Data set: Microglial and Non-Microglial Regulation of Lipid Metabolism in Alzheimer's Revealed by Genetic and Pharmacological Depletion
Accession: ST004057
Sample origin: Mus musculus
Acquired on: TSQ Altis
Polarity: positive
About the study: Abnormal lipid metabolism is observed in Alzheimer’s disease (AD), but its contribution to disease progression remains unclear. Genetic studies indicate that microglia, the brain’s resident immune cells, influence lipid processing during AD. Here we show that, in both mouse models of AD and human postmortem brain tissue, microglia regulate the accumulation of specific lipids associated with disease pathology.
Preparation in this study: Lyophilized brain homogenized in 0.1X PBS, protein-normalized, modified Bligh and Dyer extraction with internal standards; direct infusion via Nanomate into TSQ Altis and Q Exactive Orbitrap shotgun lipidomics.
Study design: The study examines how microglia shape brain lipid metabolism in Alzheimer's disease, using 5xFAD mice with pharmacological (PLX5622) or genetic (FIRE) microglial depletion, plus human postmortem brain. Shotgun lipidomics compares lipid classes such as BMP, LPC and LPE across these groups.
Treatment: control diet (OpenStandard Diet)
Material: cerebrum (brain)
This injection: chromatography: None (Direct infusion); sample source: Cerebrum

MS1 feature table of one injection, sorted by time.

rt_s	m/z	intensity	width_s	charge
382	717.6	5.0e5	3	-
382	677.7	5.0e5	7	-
382	875.6	4.4e5	7	-
382	874.2	4.2e5	17	-
382	933.5	3.2e5	29	-
382	985.6	2.9e5	21	-
383	892.6	3.5e5	185	-
383	904.8	3.2e5	10	-
383	928.8	3.0e5	186	-
383	944.5	3.0e5	44	1
383	918.6	3.0e5	193	-
383	729.0	3.0e5	9	-
383	946.0	2.7e5	9	-
383	983.8	2.6e5	19	-
383	883.0	2.6e5	5	-
384	879.5	3.5e5	14	-
384	931.6	2.9e5	27	1
384	930.2	2.7e5	22	-
384	620.1	2.6e5	22	-
385	670.9	3.4e5	10	-
385	884.1	3.3e5	25	-
386	826.6	6.5e5	192	-
386	859.6	3.8e5	40	-
386	917.8	3.0e5	222	-
386	887.2	2.9e5	10	-
386	903.8	2.8e5	7	-
386	648.8	2.8e5	5	-
386	923.9	2.5e5	27	-
386	886.6	3.6e5	178	-
386	916.2	3.6e5	12	-
386	936.3	3.2e5	3	-
386	918.1	3.1e5	24	1
386	956.3	3.1e5	10	-
386	678.1	3.1e5	5	-
387	947.4	2.6e5	56	1
388	913.8	6.8e5	169	-
388	633.5	5.0e5	172	-
388	870.6	4.9e5	176	-
388	620.6	3.4e5	26	-
388	912.8	3.1e5	17	-
388	891.1	3.1e5	27	-
388	648.2	2.7e5	10	-
389	909.7	3.9e5	22	-
389	719.3	3.5e5	17	-
389	890.0	2.9e5	6	-
389	929.4	2.8e5	15	-
389	881.0	2.7e5	8	-
390	816.6	5.7e6	274	-
390	938.3	3.3e5	9	1
390	663.7	2.6e5	7	-
390	950.7	2.6e5	26	-
390	730.8	5.8e5	5	-
390	866.5	4.0e5	169	-
390	927.4	2.7e5	15	-
390	960.4	2.6e5	172	-
390	991.8	2.5e5	11	-
391	827.2	4.4e5	4	-
391	941.6	3.6e5	167	1
391	924.8	3.4e5	164	-
391	881.9	3.2e5	22	-
391	946.7	2.8e5	22	-
391	960.0	2.7e5	12	-
391	979.1	2.6e5	31	-
391	953.2	2.5e5	28	-
392	691.5	4.7e5	34	-
392	648.5	3.0e5	17	-
392	982.0	2.8e5	30	-
392	602.0	2.7e5	9	-
393	718.6	4.8e5	29	-
393	898.5	4.5e5	178	-
393	687.6	4.2e5	28	-
393	887.6	3.4e5	13	-
393	851.1	3.3e5	6	-
393	670.5	3.3e5	46	-
393	641.7	2.9e5	18	-
393	891.6	2.9e5	174	-
393	986.8	2.8e5	24	-
393	951.8	2.8e5	34	-
394	707.2	4.1e5	9	-
394	864.1	3.5e5	9	-
394	603.8	3.3e5	18	-
394	926.8	3.3e5	19	-
394	928.4	3.0e5	13	-
394	669.2	3.8e5	6	-
394	904.5	3.5e5	157	-
394	727.8	3.2e5	7	-
394	938.7	3.1e5	30	-
395	860.0	3.6e5	8	-
395	877.5	3.4e5	187	-
395	912.4	3.3e5	170	-
395	890.4	3.1e5	23	-
395	998.7	2.7e5	25	-
396	896.6	4.4e5	152	-
396	689.1	4.3e5	6	1
396	894.7	3.3e5	24	-
396	936.5	3.1e5	160	-
396	911.6	3.0e5	198	-
396	980.8	2.9e5	23	-
396	649.0	2.7e5	7	-
396	609.1	2.6e5	155	-
